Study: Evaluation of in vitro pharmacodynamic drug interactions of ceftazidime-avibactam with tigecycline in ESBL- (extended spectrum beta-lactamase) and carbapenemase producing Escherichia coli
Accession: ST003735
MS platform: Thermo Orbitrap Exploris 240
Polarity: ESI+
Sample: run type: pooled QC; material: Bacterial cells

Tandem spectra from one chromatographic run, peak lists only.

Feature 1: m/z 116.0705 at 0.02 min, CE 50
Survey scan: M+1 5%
#  M/Z  rel_int [%]
1  70.0650  100
2  116.0705  21

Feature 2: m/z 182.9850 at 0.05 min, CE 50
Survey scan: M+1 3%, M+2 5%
#  M/Z  rel_int [%]
1  56.9421  44
2  70.0652  50
3  72.0807  49
4  97.9689  67
5  108.9934  35
6  113.9639  100
7  121.9649  33

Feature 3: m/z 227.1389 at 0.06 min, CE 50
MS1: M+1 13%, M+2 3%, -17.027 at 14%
#  M/Z  rel_int [%]
1  58.0651  70
2  68.0494  78
3  70.0653  100
4  82.0650  49
5  84.0805  39
6  86.0602  40
7  86.0966  84
8  153.1390  98
9  181.1334  100
10  227.1407  52

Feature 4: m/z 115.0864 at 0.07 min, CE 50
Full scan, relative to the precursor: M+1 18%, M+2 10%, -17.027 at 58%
#  M/Z  rel_int [%]
1  57.9318  3
2  66.0184  3
3  70.0650  100
4  115.0868  10

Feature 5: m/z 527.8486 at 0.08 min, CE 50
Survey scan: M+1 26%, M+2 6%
#  M/Z  rel_int [%]
1  136.0879  82
2  167.8634  82
3  200.0085  100
4  203.8951  94

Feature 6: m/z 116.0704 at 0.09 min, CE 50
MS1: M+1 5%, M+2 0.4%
#  M/Z  rel_int [%]
1  70.0650  100
2  116.0705  22

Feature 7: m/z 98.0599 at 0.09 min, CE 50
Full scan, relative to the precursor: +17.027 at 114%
#  M/Z  rel_int [%]
1  70.0650  100
2  98.0600  35

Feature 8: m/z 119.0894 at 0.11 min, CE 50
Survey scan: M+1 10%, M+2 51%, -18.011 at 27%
#  M/Z  rel_int [%]
1  53.9148  32
2  68.9712  29
3  73.0788  26
4  73.0842  100
5  74.0601  35
6  88.9896  31

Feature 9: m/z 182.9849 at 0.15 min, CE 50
#  M/Z  rel_int [%]
1  54.0323  52
2  56.9422  49
3  58.9995  52
4  70.0650  100
5  72.0807  93
6  84.0444  63
7  84.0806  51
8  89.9228  48
9  99.0558  59
10  113.9637  58

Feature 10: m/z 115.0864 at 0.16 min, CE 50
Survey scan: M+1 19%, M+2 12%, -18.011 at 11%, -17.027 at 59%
#  M/Z  rel_int [%]
1  70.0650  100
2  81.9583  3
3  88.9150  3
4  115.0867  6

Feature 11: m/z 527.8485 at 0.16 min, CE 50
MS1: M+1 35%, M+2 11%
#  M/Z  rel_int [%]
1  62.2695  15
2  68.4885  13
3  77.2674  14
4  115.6684  13
5  158.8249  14
6  228.4115  100
7  261.3945  13
8  354.5593  12

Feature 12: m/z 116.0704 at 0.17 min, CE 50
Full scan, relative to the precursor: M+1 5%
#  M/Z  rel_int [%]
1  70.0650  100
2  116.0705  24

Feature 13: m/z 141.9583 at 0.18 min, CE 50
#  M/Z  rel_int [%]
1  70.0651  100
2  96.0806  37
3  114.0916  22
4  132.8230  8

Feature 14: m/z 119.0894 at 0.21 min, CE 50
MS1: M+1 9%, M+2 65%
#  M/Z  rel_int [%]
1  57.9148  30
2  72.0808  40
3  73.0841  100
4  76.0664  28
5  81.8757  36

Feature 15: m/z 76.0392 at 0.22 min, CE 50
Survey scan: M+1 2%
#  M/Z  rel_int [%]
1  59.0676  31
2  76.0393  100

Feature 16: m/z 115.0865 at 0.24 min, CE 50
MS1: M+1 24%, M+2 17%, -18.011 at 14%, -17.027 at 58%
#  M/Z  rel_int [%]
1  50.9157  2
2  70.0650  100
3  70.1031  3
4  77.9531  3
5  115.0868  7

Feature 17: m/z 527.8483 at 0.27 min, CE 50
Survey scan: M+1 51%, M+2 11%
#  M/Z  rel_int [%]
1  60.8694  16
2  66.6863  17
3  69.3409  18
4  70.0839  15
5  228.4181  100
6  497.9640  18

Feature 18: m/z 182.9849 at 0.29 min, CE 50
#  M/Z  rel_int [%]
1  52.9110  42
2  70.0651  83
3  72.0808  100
4  84.0443  57
5  84.0807  40
6  96.1186  45
7  113.9642  58
8  159.8209  43

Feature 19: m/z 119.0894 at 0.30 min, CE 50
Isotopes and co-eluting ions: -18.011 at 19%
#  M/Z  rel_int [%]
1  40.9266  33
2  57.0515  33
3  73.0841  100
4  100.1367  37

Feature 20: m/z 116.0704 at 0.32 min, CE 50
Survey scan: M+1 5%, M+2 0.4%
#  M/Z  rel_int [%]
1  70.0650  100
2  116.0705  23

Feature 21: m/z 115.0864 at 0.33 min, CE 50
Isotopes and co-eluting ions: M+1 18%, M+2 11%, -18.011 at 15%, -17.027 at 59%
#  M/Z  rel_int [%]
1  43.7346  3
2  52.5215  2
3  70.0650  100
4  73.2922  2
5  92.9114  2
6  115.0867  9

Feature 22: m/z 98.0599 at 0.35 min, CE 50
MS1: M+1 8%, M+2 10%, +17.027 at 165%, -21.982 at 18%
#  M/Z  rel_int [%]
1  70.0650  100
2  98.0603  24

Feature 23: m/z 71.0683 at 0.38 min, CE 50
#  M/Z  rel_int [%]
1  71.0683  100

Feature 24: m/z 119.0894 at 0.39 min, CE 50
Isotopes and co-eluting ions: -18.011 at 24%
#  M/Z  rel_int [%]
1  73.0841  100
2  74.1049  39
3  79.1750  32
4  83.9800  32
5  102.6501  31

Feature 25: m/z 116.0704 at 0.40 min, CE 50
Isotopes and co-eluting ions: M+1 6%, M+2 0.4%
#  M/Z  rel_int [%]
1  70.0650  100
2  116.0705  22

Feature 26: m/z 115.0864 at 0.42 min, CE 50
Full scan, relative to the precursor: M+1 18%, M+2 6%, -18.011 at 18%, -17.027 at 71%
#  M/Z  rel_int [%]
1  52.9046  2
2  70.0650  100
3  111.9877  3
4  115.0867  11

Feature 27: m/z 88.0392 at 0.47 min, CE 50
#  M/Z  rel_int [%]
1  42.0337  100
2  46.0651  30
3  70.0650  23
4  88.0392  49

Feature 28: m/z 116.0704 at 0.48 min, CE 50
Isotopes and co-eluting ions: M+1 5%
#  M/Z  rel_int [%]
1  70.0650  100
2  116.0705  22

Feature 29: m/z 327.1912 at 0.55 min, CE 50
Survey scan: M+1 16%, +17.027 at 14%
#  M/Z  rel_int [%]
1  71.9052  44
2  76.9863  43
3  101.9557  55
4  114.0555  100
5  168.1022  76

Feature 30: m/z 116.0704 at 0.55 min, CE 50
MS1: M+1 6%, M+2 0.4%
#  M/Z  rel_int [%]
1  70.0650  100
2  116.0705  21

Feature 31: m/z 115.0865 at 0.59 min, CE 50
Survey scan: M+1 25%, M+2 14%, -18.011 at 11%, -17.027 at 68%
#  M/Z  rel_int [%]
1  62.1644  3
2  70.0650  100
3  97.0757  3
4  115.0867  10

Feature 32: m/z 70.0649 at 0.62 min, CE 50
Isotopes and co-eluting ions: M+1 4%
#  M/Z  rel_int [%]
1  68.0494  1
2  70.0650  100

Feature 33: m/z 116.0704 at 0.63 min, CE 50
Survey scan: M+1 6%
#  M/Z  rel_int [%]
1  70.0650  100
2  116.0705  21

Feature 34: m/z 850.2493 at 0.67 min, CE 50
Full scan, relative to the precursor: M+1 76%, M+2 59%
#  M/Z  rel_int [%]
1  149.0448  44
2  225.0429  76
3  266.9990  38
4  268.9783  36
5  281.0507  44
6  285.0096  100
7  299.0616  54
8  341.0179  25
9  355.0699  78
10  359.0288  47

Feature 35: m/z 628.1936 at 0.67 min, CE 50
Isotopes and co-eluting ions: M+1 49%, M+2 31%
#  M/Z  rel_int [%]
1  73.0467  100
2  91.0572  25
3  223.0637  22
4  225.0428  58
5  266.9991  17
6  268.9784  17
7  281.0509  17
8  285.0096  51
9  299.0613  28
10  355.0699  42

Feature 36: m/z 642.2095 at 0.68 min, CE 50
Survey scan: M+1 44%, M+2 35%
#  M/Z  rel_int [%]
1  73.0467  100
2  91.0574  17
3  149.0444  18
4  223.0637  17
5  225.0434  19
6  237.0789  42
7  281.0508  14
8  285.0090  39
9  299.0613  19
10  355.0716  24

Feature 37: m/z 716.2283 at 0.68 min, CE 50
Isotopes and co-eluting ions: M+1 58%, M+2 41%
#  M/Z  rel_int [%]
1  149.0450  39
2  223.0635  40
3  225.0427  67
4  237.0796  100
5  266.9993  36
6  281.0524  37
7  285.0086  69
8  299.0617  50
9  355.0708  52
10  359.0266  40

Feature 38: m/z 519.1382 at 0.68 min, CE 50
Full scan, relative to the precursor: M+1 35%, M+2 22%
#  M/Z  rel_int [%]
1  73.0467  100
2  91.0572  21
3  149.0448  51
4  167.0554  17
5  225.0428  12
6  266.9991  15
7  281.0505  26
8  283.0303  16
9  299.0615  52
10  344.9764  28

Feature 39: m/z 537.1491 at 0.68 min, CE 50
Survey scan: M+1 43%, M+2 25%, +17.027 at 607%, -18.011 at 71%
#  M/Z  rel_int [%]
1  73.0467  100
2  91.0572  20
3  114.0737  11
4  225.0424  25
5  266.9998  12
6  281.0514  12
7  282.2800  15
8  285.0100  25
9  299.0628  16
10  355.0680  18

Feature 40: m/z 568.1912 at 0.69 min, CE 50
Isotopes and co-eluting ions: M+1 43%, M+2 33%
#  M/Z  rel_int [%]
1  73.0467  100
2  91.0575  20
3  149.0447  18
4  223.0641  28
5  225.0436  38
6  237.0795  55
7  281.0513  19
8  285.0092  29
9  299.0606  50
10  355.0691  20

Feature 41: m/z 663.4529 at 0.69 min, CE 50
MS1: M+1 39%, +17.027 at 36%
#  M/Z  rel_int [%]
1  91.0541  5
2  147.1167  5
3  153.0697  3
4  233.0361  4
5  251.0466  13
6  327.0778  68
7  383.1406  34
8  439.2030  46
9  495.2655  100
10  551.3279  17

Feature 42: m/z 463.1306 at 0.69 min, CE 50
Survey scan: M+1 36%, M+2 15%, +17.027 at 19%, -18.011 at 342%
#  M/Z  rel_int [%]
1  51.6191  14
2  57.8723  15
3  62.7306  15
4  73.5805  14
5  80.6239  14
6  225.0437  16
7  226.4756  14
8  228.4103  100
9  235.3445  13
10  363.3336  13

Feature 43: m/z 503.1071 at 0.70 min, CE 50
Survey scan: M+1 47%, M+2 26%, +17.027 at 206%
#  M/Z  rel_int [%]
1  73.0467  100
2  91.0574  20
3  149.0447  56
4  167.0553  18
5  266.9994  14
6  281.0512  23
7  283.0304  12
8  299.0616  44
9  326.9649  10
10  344.9762  31

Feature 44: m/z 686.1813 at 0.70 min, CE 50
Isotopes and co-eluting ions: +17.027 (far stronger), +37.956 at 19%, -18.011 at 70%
#  M/Z  rel_int [%]
1  73.0467  100
2  91.0573  14
3  149.0445  15
4  223.0648  14
5  225.0427  51
6  268.9771  13
7  281.0510  22
8  285.0097  25
9  299.0613  25
10  355.0699  27

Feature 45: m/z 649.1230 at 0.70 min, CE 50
#  M/Z  rel_int [%]
1  87.0873  97
2  107.9215  100
3  223.1186  99
4  227.0661  94

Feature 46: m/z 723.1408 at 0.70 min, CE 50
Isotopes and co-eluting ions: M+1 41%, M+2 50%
#  M/Z  rel_int [%]
1  80.8246  15
2  106.4893  14
3  131.3073  14
4  150.2322  16
5  228.3374  21
6  228.3820  54
7  228.4301  100
8  228.4819  24
9  228.5329  18
10  524.4109  14

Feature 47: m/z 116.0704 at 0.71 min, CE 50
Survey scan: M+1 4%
#  M/Z  rel_int [%]
1  70.0650  100
2  116.0705  21

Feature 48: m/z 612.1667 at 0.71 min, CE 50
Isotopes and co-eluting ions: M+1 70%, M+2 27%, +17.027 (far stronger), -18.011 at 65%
#  M/Z  rel_int [%]
1  73.0467  100
2  91.0572  18
3  223.0629  16
4  225.0425  46
5  266.9981  15
6  281.0505  20
7  285.0095  29
8  286.0111  14
9  299.0615  35
10  355.0703  22

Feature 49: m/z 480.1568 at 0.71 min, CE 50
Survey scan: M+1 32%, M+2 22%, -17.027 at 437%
#  M/Z  rel_int [%]
1  57.0697  64
2  71.0853  59
3  89.0600  100
4  97.0457  38

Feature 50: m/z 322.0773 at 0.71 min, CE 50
#  M/Z  rel_int [%]
1  70.9569  11
2  73.0467  36
3  143.0856  25
4  248.9896  17
5  265.0199  23
6  267.0003  33
7  281.0499  53
8  283.0291  31
9  299.0614  100

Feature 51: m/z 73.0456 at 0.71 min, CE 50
#  M/Z  rel_int [%]
1  45.5584  30
2  51.6011  32
3  56.0497  41
4  56.0577  100

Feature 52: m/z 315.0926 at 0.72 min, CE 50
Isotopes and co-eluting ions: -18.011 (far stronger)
#  M/Z  rel_int [%]
1  50.0216  52
2  116.0474  53
3  120.9450  60
4  163.1119  91
5  171.0256  62
6  225.0443  100
7  277.0851  55

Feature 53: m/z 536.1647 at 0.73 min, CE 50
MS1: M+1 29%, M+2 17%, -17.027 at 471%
#  M/Z  rel_int [%]
1  73.0467  100
2  91.0572  17
3  149.0447  49
4  167.0553  16
5  265.0202  13
6  267.0000  15
7  281.0507  41
8  283.0316  19
9  299.0613  65
10  344.9766  29

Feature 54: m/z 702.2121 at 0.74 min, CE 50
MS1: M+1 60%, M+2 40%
#  M/Z  rel_int [%]
1  91.0573  35
2  149.0450  37
3  223.0637  30
4  225.0429  100
5  266.9988  31
6  268.9784  31
7  281.0509  33
8  285.0096  76
9  299.0611  44
10  355.0697  62

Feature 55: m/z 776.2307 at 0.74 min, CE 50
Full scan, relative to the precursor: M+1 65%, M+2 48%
#  M/Z  rel_int [%]
1  91.0573  37
2  149.0448  50
3  223.0640  33
4  225.0429  87
5  266.9990  40
6  281.0509  56
7  285.0096  100
8  299.0613  65
9  355.0698  93
10  359.0286  45

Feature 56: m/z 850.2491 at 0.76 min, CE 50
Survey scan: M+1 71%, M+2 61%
#  M/Z  rel_int [%]
1  91.0572  28
2  149.0448  48
3  225.0429  79
4  266.9990  36
5  268.9783  39
6  281.0508  44
7  285.0095  100
8  299.0614  55
9  355.0698  78
10  359.0284  44

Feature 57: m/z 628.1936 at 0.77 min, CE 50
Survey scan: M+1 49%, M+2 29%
#  M/Z  rel_int [%]
1  73.0467  100
2  91.0573  18
3  223.0639  25
4  225.0429  48
5  266.9984  20
6  268.9788  14
7  281.0504  20
8  285.0096  49
9  299.0621  27
10  355.0697  41

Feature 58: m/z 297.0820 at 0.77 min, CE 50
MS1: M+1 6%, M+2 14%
#  M/Z  rel_int [%]
1  73.0467  100
2  91.0574  19
3  114.0732  9
4  209.0109  11
5  225.0427  27
6  248.9884  23
7  265.0202  29
8  266.9991  77
9  281.0510  74
10  283.0303  75

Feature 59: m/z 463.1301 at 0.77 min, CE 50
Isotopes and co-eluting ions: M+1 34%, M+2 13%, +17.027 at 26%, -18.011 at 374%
#  M/Z  rel_int [%]
1  73.0468  100
2  88.9546  53
3  94.0135  52
4  155.8003  58
5  195.9881  62
6  225.0437  80
7  299.0604  75
8  383.0547  58

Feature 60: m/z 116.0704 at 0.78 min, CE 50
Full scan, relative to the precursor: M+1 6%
#  M/Z  rel_int [%]
1  70.0650  100
2  116.0705  22

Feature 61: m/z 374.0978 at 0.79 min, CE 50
#  M/Z  rel_int [%]
1  73.0467  100
2  74.0458  23
3  74.0511  11
4  75.0436  28
5  91.0574  29
6  114.0733  11
7  270.9750  12
8  271.9759  13
9  287.0067  18
10  288.0075  36

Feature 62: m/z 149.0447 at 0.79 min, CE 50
#  M/Z  rel_int [%]
1  69.0221  13
2  73.0468  51
3  75.0262  26
4  91.0569  13
5  93.0696  22
6  103.0540  21
7  133.0138  51
8  149.0451  100

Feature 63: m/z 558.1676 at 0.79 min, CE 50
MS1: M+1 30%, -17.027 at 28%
#  M/Z  rel_int [%]
1  59.0491  90
2  73.0466  40
3  89.0595  100
4  99.0440  74
5  368.2489  50
6  418.2925  42
7  438.5228  41
8  541.7085  39
9  552.0718  42

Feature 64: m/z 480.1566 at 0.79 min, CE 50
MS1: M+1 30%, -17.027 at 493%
#  M/Z  rel_int [%]
1  57.0699  68
2  59.9819  57
3  82.9121  52
4  89.0600  100
5  277.0582  60

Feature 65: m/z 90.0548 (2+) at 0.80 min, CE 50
#  M/Z  rel_int [%]
1  44.0494  100
2  64.1228  1
3  64.4598  1
4  70.1126  1
5  72.0806  2
6  75.0697  1
7  90.0549  7
8  97.4419  1
9  178.2607  1

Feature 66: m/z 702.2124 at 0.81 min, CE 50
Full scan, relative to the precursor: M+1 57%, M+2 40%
#  M/Z  rel_int [%]
1  91.0572  39
2  149.0446  39
3  223.0634  32
4  225.0429  100
5  268.9785  30
6  281.0505  39
7  285.0095  84
8  299.0614  57
9  355.0702  57
10  359.0280  36

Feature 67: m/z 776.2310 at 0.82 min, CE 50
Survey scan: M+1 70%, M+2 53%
#  M/Z  rel_int [%]
1  91.0572  36
2  149.0447  48
3  225.0430  87
4  266.9988  39
5  268.9784  38
6  281.0511  47
7  285.0096  100
8  299.0616  66
9  355.0698  85
10  359.0281  47

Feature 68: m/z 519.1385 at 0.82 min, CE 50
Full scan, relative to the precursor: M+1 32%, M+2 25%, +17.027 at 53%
#  M/Z  rel_int [%]
1  73.0467  100
2  91.0574  16
3  149.0449  53
4  167.0555  15
5  225.0434  14
6  266.9997  14
7  281.0501  29
8  283.0298  16
9  299.0618  46
10  344.9761  28

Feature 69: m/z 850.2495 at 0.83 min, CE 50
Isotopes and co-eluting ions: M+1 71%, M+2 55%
#  M/Z  rel_int [%]
1  149.0448  48
2  225.0430  77
3  266.9990  40
4  268.9780  35
5  281.0511  44
6  285.0096  100
7  299.0616  55
8  341.0178  25
9  355.0698  83
10  359.0286  38

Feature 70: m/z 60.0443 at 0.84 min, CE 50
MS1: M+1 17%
#  M/Z  rel_int [%]
1  42.0336  10
2  43.0178  44
3  55.7648  2
4  60.0443  100

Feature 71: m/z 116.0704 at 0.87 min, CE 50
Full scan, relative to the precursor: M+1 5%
#  M/Z  rel_int [%]
1  70.0650  100
2  116.0705  20

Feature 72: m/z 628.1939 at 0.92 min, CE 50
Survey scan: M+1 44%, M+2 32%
#  M/Z  rel_int [%]
1  73.0467  100
2  91.0573  20
3  223.0635  19
4  225.0426  46
5  266.9991  14
6  268.9780  14
7  281.0506  17
8  285.0091  40
9  299.0622  22
10  355.0695  34

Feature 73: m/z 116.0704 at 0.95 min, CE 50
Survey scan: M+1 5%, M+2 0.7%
#  M/Z  rel_int [%]
1  70.0650  100
2  116.0705  22

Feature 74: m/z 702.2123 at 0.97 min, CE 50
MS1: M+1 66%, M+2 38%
#  M/Z  rel_int [%]
1  91.0573  34
2  149.0450  43
3  223.0643  32
4  225.0428  100
5  266.9987  33
6  281.0509  50
7  285.0097  98
8  299.0617  62
9  355.0700  82
10  359.0280  49

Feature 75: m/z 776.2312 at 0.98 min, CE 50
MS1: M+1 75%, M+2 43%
#  M/Z  rel_int [%]
1  91.0572  30
2  149.0449  38
3  225.0432  85
4  267.0003  42
5  268.9784  35
6  281.0508  44
7  285.0096  100
8  299.0616  68
9  355.0698  68
10  359.0290  44

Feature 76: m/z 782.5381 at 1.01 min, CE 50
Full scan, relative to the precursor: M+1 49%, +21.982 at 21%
#  M/Z  rel_int [%]
1  86.0963  68
2  183.1494  100
3  211.1442  52
4  229.1540  60

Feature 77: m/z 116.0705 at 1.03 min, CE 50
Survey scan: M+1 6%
#  M/Z  rel_int [%]
1  70.0651  100
2  116.0706  21

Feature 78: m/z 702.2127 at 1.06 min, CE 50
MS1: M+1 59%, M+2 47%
#  M/Z  rel_int [%]
1  91.0572  47
2  149.0451  40
3  225.0430  99
4  266.9993  46
5  268.9777  36
6  281.0524  43
7  285.0096  100
8  299.0622  76
9  355.0700  87
10  359.0284  54

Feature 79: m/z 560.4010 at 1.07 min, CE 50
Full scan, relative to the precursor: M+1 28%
#  M/Z  rel_int [%]
1  70.0650  43
2  72.0807  100
3  202.0785  25
4  355.8299  26

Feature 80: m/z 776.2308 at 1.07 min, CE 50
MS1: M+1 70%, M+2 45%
#  M/Z  rel_int [%]
1  91.0574  31
2  149.0446  51
3  225.0423  86
4  266.9986  44
5  268.9785  25
6  281.0498  48
7  285.0096  100
8  299.0615  63
9  355.0701  71
10  359.0262  38

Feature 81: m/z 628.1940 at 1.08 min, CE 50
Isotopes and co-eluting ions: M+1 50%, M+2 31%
#  M/Z  rel_int [%]
1  73.0467  100
2  91.0576  22
3  149.0444  12
4  223.0644  15
5  225.0430  46
6  267.0005  11
7  281.0509  16
8  285.0083  36
9  299.0629  28
10  355.0676  31

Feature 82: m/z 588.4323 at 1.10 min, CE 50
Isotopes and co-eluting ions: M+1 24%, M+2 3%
#  M/Z  rel_int [%]
1  70.0652  100
2  86.0966  87
3  192.9263  34
4  409.1354  30

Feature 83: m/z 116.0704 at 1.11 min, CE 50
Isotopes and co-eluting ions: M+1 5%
#  M/Z  rel_int [%]
1  70.0650  100
2  116.0706  23

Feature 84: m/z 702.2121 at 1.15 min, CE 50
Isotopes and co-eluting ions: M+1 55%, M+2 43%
#  M/Z  rel_int [%]
1  91.0574  36
2  149.0450  34
3  223.0641  26
4  225.0425  100
5  267.0003  36
6  281.0511  40
7  285.0096  71
8  299.0621  45
9  355.0700  65
10  359.0282  49

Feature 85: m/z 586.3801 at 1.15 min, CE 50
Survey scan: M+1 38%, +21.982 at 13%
#  M/Z  rel_int [%]
1  70.0652  14
2  86.0964  100
3  93.0820  11
4  513.1956  23

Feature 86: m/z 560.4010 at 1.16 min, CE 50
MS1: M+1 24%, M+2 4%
#  M/Z  rel_int [%]
1  72.0807  100
2  86.0968  46
3  151.1132  33
4  322.3616  39
5  528.2506  39

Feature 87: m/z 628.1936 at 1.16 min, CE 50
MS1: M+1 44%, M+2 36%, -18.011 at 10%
#  M/Z  rel_int [%]
1  73.0467  100
2  91.0576  25
3  225.0433  29
4  266.9979  16
5  268.9773  15
6  281.0516  16
7  285.0097  38
8  299.0626  32
9  355.0705  21
10  359.0265  13

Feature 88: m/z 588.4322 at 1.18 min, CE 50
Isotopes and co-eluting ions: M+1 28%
#  M/Z  rel_int [%]
1  70.0650  15
2  86.0965  14
3  94.5640  9
4  210.3408  8
5  228.4101  100
6  228.4406  13

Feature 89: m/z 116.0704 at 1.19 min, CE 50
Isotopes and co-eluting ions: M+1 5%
#  M/Z  rel_int [%]
1  70.0650  100
2  116.0705  22

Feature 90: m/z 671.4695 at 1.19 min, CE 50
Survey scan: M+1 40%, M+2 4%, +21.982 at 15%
#  M/Z  rel_int [%]
1  72.0807  56
2  86.0967  72
3  139.1238  27
4  169.1337  100
5  183.1493  34
6  197.1288  46

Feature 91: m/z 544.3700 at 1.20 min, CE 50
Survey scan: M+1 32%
#  M/Z  rel_int [%]
1  57.7628  16
2  70.0651  54
3  228.4098  100
4  228.4627  25

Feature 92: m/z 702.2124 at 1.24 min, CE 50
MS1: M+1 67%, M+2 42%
#  M/Z  rel_int [%]
1  91.0574  49
2  149.0453  38
3  223.0639  39
4  225.0431  100
5  281.0518  35
6  283.0278  47
7  285.0103  88
8  299.0621  58
9  355.0715  74
10  359.0280  62

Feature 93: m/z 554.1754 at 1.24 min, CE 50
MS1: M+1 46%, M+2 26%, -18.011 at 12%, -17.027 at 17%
#  M/Z  rel_int [%]
1  70.0652  100
2  73.0468  39
3  90.0982  33
4  460.4135  40
5  483.0927  42
6  498.3787  34

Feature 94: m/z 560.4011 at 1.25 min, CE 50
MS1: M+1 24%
#  M/Z  rel_int [%]
1  115.4691  9
2  216.9144  9
3  228.4120  100

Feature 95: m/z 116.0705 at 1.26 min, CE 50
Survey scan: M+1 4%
#  M/Z  rel_int [%]
1  70.0651  100
2  116.0706  21

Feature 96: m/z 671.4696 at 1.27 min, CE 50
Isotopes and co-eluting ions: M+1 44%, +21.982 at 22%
#  M/Z  rel_int [%]
1  72.0806  50
2  79.1115  43
3  86.0962  93
4  133.0598  46
5  169.1344  100
6  183.1507  81

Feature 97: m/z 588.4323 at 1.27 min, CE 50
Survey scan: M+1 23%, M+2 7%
#  M/Z  rel_int [%]
1  86.0963  100
2  187.8347  41
3  315.9514  53
4  482.1968  44

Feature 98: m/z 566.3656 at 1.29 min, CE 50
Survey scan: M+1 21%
#  M/Z  rel_int [%]
1  153.3448  10
2  178.3714  11
3  211.6397  9
4  228.3977  43
5  228.4296  100
6  263.4713  10

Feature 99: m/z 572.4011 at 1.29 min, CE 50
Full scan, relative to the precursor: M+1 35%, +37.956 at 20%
#  M/Z  rel_int [%]
1  70.0652  100
2  86.0961  85
3  137.0504  54
4  172.0195  53
5  367.2198  57
6  526.9587  51
7  549.4954  54

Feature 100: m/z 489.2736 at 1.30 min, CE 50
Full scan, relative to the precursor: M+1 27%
#  M/Z  rel_int [%]
1  70.0651  100
2  86.0964  99
3  110.0686  26
4  120.0807  31
5  181.0968  40
6  474.9845  26
